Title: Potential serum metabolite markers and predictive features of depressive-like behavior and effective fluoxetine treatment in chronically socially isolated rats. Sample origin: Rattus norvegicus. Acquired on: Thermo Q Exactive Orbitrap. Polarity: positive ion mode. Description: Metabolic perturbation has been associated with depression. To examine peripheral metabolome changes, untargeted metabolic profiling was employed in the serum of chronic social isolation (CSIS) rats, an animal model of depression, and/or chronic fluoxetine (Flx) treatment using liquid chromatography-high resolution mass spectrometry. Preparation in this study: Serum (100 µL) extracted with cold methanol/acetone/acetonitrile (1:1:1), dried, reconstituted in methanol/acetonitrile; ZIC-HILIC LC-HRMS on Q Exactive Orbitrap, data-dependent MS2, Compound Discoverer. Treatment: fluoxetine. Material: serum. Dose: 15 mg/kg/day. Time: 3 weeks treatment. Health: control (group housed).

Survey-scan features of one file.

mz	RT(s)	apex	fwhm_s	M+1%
342.263	374	2.8e5	13	25
202.143	374	6.4e4	17	-
528.279	374	6.1e4	13	-
335.232	374	3.8e4	13	-
320.153	374	3.2e4	30	-
176.128	377	5.5e5	14	-
373.109	377	4.5e5	14	-
368.154	377	3.5e5	14	-
150.091	377	1.2e5	27	-
330.263	377	5.6e4	14	-
144.138	377	5.3e4	20	-
156.138	380	1.7e5	17	-
174.149	380	1.2e5	20	-
258.206	380	7.3e4	17	-
742.535	380	5.1e4	31	-
467.300	380	4.8e4	20	-
328.247	380	4.8e4	17	-
332.144	380	3.9e4	30	-
96.044	380	3.4e4	24	-
176.037	380	3.0e4	27	-
108.081	380	2.7e4	137	-
366.262	380	2.6e4	14	-
118.086	384	1.0e6	37	-
316.247	384	1.0e6	14	16
74.096	384	7.4e5	37	5
116.107	384	2.7e5	17	-
348.121	384	1.6e5	14	-
160.096	384	1.2e5	14	-
132.044	384	8.9e4	27	-
124.087	384	6.6e4	17	-
160.060	384	4.5e4	20	-
142.086	384	4.5e4	37	-
85.039	384	3.2e4	71	-
110.060	384	2.9e4	108	-
239.138	384	2.0e4	14	-
314.232	387	1.4e6	14	16
211.069	387	6.4e5	14	10
166.041	387	4.2e5	34	-
175.086	387	3.0e5	24	-
191.062	387	2.2e5	14	-
